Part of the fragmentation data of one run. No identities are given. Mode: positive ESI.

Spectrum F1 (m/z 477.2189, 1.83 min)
83.050	17
117.009	39
147.018	56
165.030	101
183.042	175
229.002	446
268.952	20
271.050	29
319.189	22
361.098	18
379.107	144
417.167	56
431.387	27
435.171	824
441.362	31
459.381	43
477.214	999

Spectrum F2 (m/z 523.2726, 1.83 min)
59.062	43
86.097	38
104.107	229
105.111	69
124.998	49
184.073	999
185.076	263
258.108	33
340.292	58
505.348	644
521.698	32

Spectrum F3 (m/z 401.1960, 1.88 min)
59.064	9
281.174	11
281.187	20
319.193	95
339.145	11
341.098	22
341.183	129
341.204	25
359.202	15
366.316	11
383.346	11
401.198	999

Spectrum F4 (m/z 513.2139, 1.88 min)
457.152	999
496.408	27
513.216	459

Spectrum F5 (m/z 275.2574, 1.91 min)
59.060	185
60.083	186
88.082	64
98.974	68
107.071	444
112.987	110
113.954	257
163.108	351
200.117	97
215.166	151
216.124	51
256.966	999
259.023	111
259.155	221

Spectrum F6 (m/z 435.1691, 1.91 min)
82.988	11
83.050	17
117.010	70
129.011	11
135.020	16
147.020	62
159.019	33
165.031	141
183.042	206
198.990	11
229.002	523
361.099	14
379.109	99
417.162	27
435.172	999

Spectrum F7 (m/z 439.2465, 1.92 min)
133.065	21
135.080	34
207.104	39
263.128	39
305.180	29
319.196	999
320.199	39
379.215	219
439.250	592

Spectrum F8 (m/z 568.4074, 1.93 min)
104.107	21
184.073	112
492.343	64
510.356	999
568.409	182

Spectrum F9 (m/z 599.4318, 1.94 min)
59.062	164
104.106	62
179.108	57
219.173	261
319.194	999
436.239	62
470.229	193
510.335	48
510.378	77
512.344	58
512.366	91
526.281	112
539.159	69
564.320	81
581.430	41
582.381	102
582.422	41
582.470	72

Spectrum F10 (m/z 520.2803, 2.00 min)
171.116	24
184.073	46
227.044	21
283.111	33
313.120	150
369.176	33
447.193	330
502.334	22
503.255	999

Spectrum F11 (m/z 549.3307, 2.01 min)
119.086	222
120.089	85
133.064	50
263.128	57
264.131	44
377.092	35
397.201	31
398.205	79
412.183	45
433.154	20
489.220	57
490.241	42
532.278	999

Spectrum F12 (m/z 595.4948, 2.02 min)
184.072	187
279.236	110
317.118	411
375.359	73
405.376	142
473.267	82
510.350	770
535.154	87
535.295	98
542.475	157
559.473	373
560.479	583
577.475	622
577.511	109
578.299	68
578.460	74
578.485	91
595.486	999

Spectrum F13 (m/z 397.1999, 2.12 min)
107.088	26
111.044	23
119.086	547
129.056	24
133.064	54
135.080	47
145.108	21
197.122	35
199.110	27
207.097	57
231.081	35
263.129	236
287.144	23
295.194	22
296.199	107
356.216	33
380.328	70
397.203	999

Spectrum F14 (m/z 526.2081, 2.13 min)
89.061	36
133.085	64
177.110	32
184.073	85
185.076	40
186.078	24
223.053	67
279.115	22
327.203	229
335.176	22
397.067	59
453.123	207
509.185	999
509.405	265
526.210	125

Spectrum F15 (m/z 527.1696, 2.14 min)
89.061	22
133.085	28
177.113	19
186.081	25
223.046	19
279.114	21
327.202	64
328.208	58
336.183	37
453.127	23
454.125	119
457.159	19
457.173	30
471.111	91
509.164	24
510.189	561
510.413	145
527.172	999

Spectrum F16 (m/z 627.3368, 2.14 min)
59.065	71
97.076	999
139.116	41
139.121	100
139.133	96
531.284	107
554.299	27
567.241	83
569.369	111
609.516	86
610.230	172
610.274	143

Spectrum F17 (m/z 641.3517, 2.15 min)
88.118	22
111.092	999
153.141	87
301.135	31
363.297	146
531.284	79
581.250	43
581.338	43
581.420	28
583.269	21

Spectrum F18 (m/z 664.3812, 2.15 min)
105.071	39
219.176	22
259.170	34
295.121	36
407.244	32
517.222	93
527.292	28
535.234	187
591.298	31
647.213	20
647.360	999
664.383	944

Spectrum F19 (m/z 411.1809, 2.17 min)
133.065	578
135.080	74
277.104	79
295.205	71
296.189	109
301.138	44
304.693	133
310.172	607
351.206	70
351.236	81
367.215	49
375.324	92
375.348	37
393.280	76
393.302	38
393.324	63
394.292	50
411.181	999

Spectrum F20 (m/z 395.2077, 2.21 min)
89.061	168
90.063	41
133.086	127
134.089	69
151.095	28
173.008	25
177.111	41
178.115	31
195.122	793
196.127	458
295.193	176
313.168	95
354.193	63
354.241	81
377.195	48
377.322	64
378.331	999
395.211	54

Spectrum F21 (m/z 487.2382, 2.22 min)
133.038	7
151.051	38
197.013	11
217.100	90
235.110	175
281.069	167
427.215	6
427.307	7
430.079	9
431.166	10
434.370	16
443.311	16
444.261	7
452.378	8
469.226	15
470.399	14
485.681	10
487.238	999

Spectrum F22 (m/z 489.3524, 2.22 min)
59.063	25
147.019	63
165.024	21
175.019	19
235.112	19
236.112	38
265.178	22
319.188	16
321.029	215
377.093	625
429.277	26
433.155	284
472.372	31
489.354	999

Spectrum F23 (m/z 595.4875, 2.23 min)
317.113	183
317.181	132
321.278	82
391.357	295
417.328	73
435.345	137
535.189	125
535.279	79
535.303	158
535.365	105
541.469	193
554.454	72
559.471	583
560.461	133
560.484	104
577.482	767
578.490	81
595.486	999

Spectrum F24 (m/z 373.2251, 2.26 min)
59.062	36
109.102	24
235.156	45
263.247	85
295.195	999
313.202	62
338.286	32
338.309	123
355.218	239
356.125	55
356.328	66
373.230	101

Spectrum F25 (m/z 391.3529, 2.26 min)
59.063	126
71.088	25
113.132	29
149.023	999
167.033	119
279.161	87
331.151	26
391.353	366

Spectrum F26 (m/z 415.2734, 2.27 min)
119.086	75
295.195	999
313.207	44
355.218	213

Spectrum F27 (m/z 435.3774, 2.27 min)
59.063	291
117.009	130
159.020	63
165.029	91
183.037	122
229.003	426
295.192	129
323.233	60
353.145	156
353.245	149
377.201	445
379.100	81
379.122	65
389.346	82
399.321	96
417.308	85
418.258	68
435.378	999

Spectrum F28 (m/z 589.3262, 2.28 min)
59.062	101
311.256	19
529.329	5
531.270	8
589.328	999

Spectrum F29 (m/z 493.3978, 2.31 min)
59.063	62
223.050	71
251.208	99
279.106	55
321.030	79
335.169	54
335.205	67
364.185	84
375.328	57
377.110	57
433.162	184
433.195	61
434.276	61
435.279	46
440.343	93
458.371	380
476.384	448
493.391	999

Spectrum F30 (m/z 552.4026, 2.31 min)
88.111	200
119.085	53
184.068	62
184.075	71
401.221	65
455.145	84
478.321	71
494.231	54
494.355	78
496.342	917
511.194	80
511.212	73
516.456	86
517.425	49
535.285	180
535.336	50
535.426	113
552.409	999

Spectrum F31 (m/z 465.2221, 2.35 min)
119.085	57
197.071	114
213.046	40
220.126	258
223.150	175
225.071	55
235.148	764
237.162	229
251.140	49
281.115	142
299.109	81
301.148	41
313.135	41
331.148	999
430.335	129
447.335	74
448.357	45
465.215	278

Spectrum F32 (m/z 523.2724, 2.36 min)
59.063	133
133.098	20
184.075	35
223.144	24
235.147	12
301.144	18
331.157	32
345.284	29
403.214	99
438.199	15
463.144	34
463.210	15
463.273	30
487.416	81
505.351	32
505.414	79
505.438	83
523.271	999

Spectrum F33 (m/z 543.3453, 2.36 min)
59.061	38
104.108	70
135.092	17
162.947	23
328.207	28
329.205	46
330.210	33
341.312	36
395.183	14
439.183	36
459.223	31
490.432	35
506.360	113
513.816	34
515.448	13
526.418	23
541.609	27
543.345	999

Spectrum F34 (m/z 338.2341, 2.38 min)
59.063	999
60.062	154
60.070	146
60.082	148
149.025	127
297.186	96
320.266	50
338.234	927

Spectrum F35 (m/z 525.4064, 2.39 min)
86.097	37
104.107	226
105.110	60
124.999	58
184.073	999
185.076	307
258.110	29
342.309	74
448.290	32
507.366	701
523.708	61

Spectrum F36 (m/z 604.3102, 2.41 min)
104.110	9
321.209	251
322.215	286
339.221	13
341.301	10
441.319	8
441.331	8
487.284	141
546.353	376
569.309	10
586.452	10
587.372	13
587.458	12
604.316	999

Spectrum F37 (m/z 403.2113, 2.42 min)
321.212	668
339.215	36
343.196	125
343.257	18
354.326	16
362.238	25
403.214	999

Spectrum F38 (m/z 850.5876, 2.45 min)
104.104	10
465.239	103
487.284	79
546.354	360
551.504	23
568.332	31
568.356	15
850.582	999

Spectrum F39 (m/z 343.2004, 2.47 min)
59.063	25
163.075	76
163.080	31
240.228	112
269.122	27
282.280	28
301.139	64
301.155	78
302.145	999
325.208	44
326.275	56
326.310	56
326.328	30
343.202	745

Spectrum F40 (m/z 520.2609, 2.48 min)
147.022	67
175.014	29
184.073	53
239.162	34
240.163	37
321.028	298
377.092	941
433.155	375
447.168	88
459.211	25
467.389	58
479.206	69
485.392	34
502.332	29
503.234	999
503.332	37
503.411	206
520.266	509

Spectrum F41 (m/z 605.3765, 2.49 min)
301.143	528
321.199	50
321.214	62
322.216	117
323.218	116
327.228	999
545.405	46
587.478	21
605.379	243

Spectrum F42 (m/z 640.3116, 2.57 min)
337.024	6
338.024	8
339.032	23
395.086	13
471.130	9
472.121	6
472.138	6
526.172	7
527.188	50
528.192	71
582.265	6
583.250	101
584.254	284
605.529	6
623.317	40
640.314	999

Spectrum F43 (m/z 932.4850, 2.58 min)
581.240	131
637.305	999
654.331	461
932.486	111

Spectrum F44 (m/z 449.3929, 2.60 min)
59.061	382
149.026	22
261.220	30
307.237	48
389.338	36
391.211	55
395.325	146
403.357	71
403.373	74
413.332	220
413.365	37
431.353	238
431.379	19
449.397	999

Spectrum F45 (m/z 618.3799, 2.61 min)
88.078	6
88.112	230
119.082	7
307.118	7
339.251	6
340.253	31
397.187	8
411.190	5
455.333	6
531.271	68
616.413	7
618.377	999

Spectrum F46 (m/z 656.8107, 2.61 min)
337.023	35
393.088	25
394.096	30
525.179	46
526.182	44
527.186	91
528.188	22
581.243	260
582.244	90
583.249	374
584.252	121
637.302	754
638.309	69
639.311	999
640.315	456
648.299	30
654.329	133
656.806	302

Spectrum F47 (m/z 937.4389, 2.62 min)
301.139	384
659.287	944
937.441	999

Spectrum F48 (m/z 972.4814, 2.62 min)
525.177	25
581.242	147
582.241	29
637.304	999
638.309	221
654.331	361
655.331	58
972.481	287

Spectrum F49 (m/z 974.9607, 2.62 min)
525.185	32
581.238	148
582.248	22
637.305	999
638.307	223
639.313	52
640.314	27
654.328	236
655.340	41
659.287	752
660.291	111
966.450	35
974.957	827

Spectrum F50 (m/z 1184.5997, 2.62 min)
119.085	25
397.199	50
411.180	26
531.273	999
548.299	137
637.303	92
654.329	34
1184.599	629

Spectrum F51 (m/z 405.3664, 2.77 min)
59.062	203
95.084	17
123.119	14
163.146	12
209.122	18
222.894	18
238.921	64
285.015	16
307.257	16
344.902	23
344.974	46
347.257	23
352.263	17
360.976	18
387.332	84
388.282	18
388.324	18
405.368	999

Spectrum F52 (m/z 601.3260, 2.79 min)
71.062	374
89.061	25
133.088	38
177.115	47
289.159	25
301.138	45
323.266	45
533.301	43
541.122	39
541.338	41
541.363	151
559.374	64
583.466	60
583.490	23
592.921	64
599.533	36
599.560	25
601.324	999

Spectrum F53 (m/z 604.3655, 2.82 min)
74.098	148
88.111	15
119.081	25
184.073	17
323.279	27
325.271	110
326.276	150
441.320	53
463.326	27
531.263	91
531.293	47
544.371	40
563.224	14
563.345	17
569.341	14
587.347	53
587.454	56
604.364	999

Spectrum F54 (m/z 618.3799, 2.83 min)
88.077	6
88.112	226
119.085	6
340.257	7
531.271	34
560.378	11
616.431	5
618.372	999

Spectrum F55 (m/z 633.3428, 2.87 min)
59.063	77
102.127	42
103.087	39
103.130	8
271.177	7
353.204	6
436.174	9
491.198	19
491.232	17
498.159	12
513.337	15
531.292	24
573.142	10
616.175	44
616.209	13
616.474	11
631.362	5
633.347	999

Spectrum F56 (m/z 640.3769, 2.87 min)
101.107	6
101.111	6
102.128	166
161.093	6
204.090	5
204.101	10
379.214	26
421.263	102
539.262	5
539.280	5
543.068	24
584.271	8
605.521	16
620.503	6
622.431	14
623.446	6
623.516	17
640.372	999

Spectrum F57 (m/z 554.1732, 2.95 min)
89.061	33
133.085	58
207.034	87
223.064	233
267.001	140
281.051	230
297.082	57
327.203	40
343.325	39
355.069	581
371.101	999
419.192	50
420.188	48
445.125	51
519.140	63
537.154	110
537.433	532
554.180	173

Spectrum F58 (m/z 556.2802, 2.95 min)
159.080	177
175.014	94
209.025	64
223.063	100
225.064	77
231.078	78
267.002	68
281.047	72
355.068	59
357.073	274
371.107	192
371.227	67
372.100	124
373.102	438
483.187	66
539.156	80
539.257	999
556.275	346

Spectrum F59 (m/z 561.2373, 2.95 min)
59.063	34
253.213	7
279.235	8
321.280	25
526.441	21
543.484	81
559.682	11
559.727	44
561.243	999

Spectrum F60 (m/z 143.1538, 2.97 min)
59.063	119
60.046	37
82.997	8
84.082	69
101.108	109
102.094	60
143.154	999

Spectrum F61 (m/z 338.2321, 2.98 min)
59.062	999
60.063	308
60.083	225
127.077	32
149.020	112
205.088	61
279.160	64
321.245	68
321.277	85

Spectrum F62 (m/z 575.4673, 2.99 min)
149.022	218
150.025	43
205.084	123
206.087	86
279.159	240
280.163	227
317.238	23
321.030	26
377.082	39
431.343	20
433.157	223
451.160	22
515.342	40
529.464	30
539.466	42
557.450	81
557.467	71
575.462	999

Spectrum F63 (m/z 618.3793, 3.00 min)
88.078	12
88.112	342
119.084	14
263.126	9
397.205	13
411.180	17
435.169	34
531.277	73
545.268	20
559.176	8
618.376	999

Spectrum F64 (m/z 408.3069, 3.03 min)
81.019	79
149.021	999
164.101	57
167.033	113
178.135	49
195.131	41
221.177	389
248.168	89
250.177	511
261.147	71
266.172	145
279.158	142
302.143	43
362.304	215
391.281	636
391.348	63
406.292	99
408.311	760

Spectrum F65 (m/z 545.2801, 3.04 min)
165.028	43
183.041	93
229.002	297
379.103	94
435.171	999
545.283	628

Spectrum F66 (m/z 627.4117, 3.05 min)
203.139	30
219.174	862
301.137	61
433.365	37
434.376	53
592.470	22
610.396	104
610.497	22
627.418	999

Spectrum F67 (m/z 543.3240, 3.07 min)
59.063	194
321.248	64
439.206	242
451.194	82
462.434	130
472.432	72
480.452	51
481.253	66
483.209	97
490.434	217
508.345	50
508.435	118
525.469	155
525.867	57
526.350	66
526.434	88
526.462	152
543.320	999

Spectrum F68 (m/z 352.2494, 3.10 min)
59.063	61
74.099	999
149.022	41
278.282	76
334.300	83
335.217	124
335.272	41
335.298	331
352.247	508

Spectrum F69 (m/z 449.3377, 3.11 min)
59.062	260
104.995	37
117.011	27
147.021	9
239.152	9
243.012	18
307.264	10
315.232	45
367.282	437
389.261	176
389.299	11
403.370	23
449.344	999

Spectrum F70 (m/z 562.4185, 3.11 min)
104.109	35
133.096	12
184.075	14
277.142	17
284.296	17
367.281	59
367.334	13
417.154	7
509.410	31
526.462	8
545.280	55
545.297	24
545.311	12
562.423	999

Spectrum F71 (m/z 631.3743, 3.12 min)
59.062	44
286.985	15
347.213	17
353.256	17
571.379	30
571.421	27
599.443	11
614.368	45
631.377	999

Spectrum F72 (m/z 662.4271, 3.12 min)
161.133	179
229.122	50
245.228	42
255.142	67
261.043	51
263.236	66
301.139	51
318.123	43
329.136	42
347.146	92
385.226	52
403.253	68
421.255	40
451.362	50
602.381	456
609.397	90
627.390	547
662.429	999

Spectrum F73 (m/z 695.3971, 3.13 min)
329.239	24
350.309	30
351.310	999
579.521	22
580.538	283
635.474	35

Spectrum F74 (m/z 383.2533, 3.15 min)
301.141	84
323.225	999
324.225	24
341.237	35
365.312	22
383.254	720

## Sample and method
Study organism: Homo sapiens
Run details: clinical group: Pre-diabetic; neuropathy: no neuropathy; method: reversed-phase LC-MS QTOF positive mode
Project: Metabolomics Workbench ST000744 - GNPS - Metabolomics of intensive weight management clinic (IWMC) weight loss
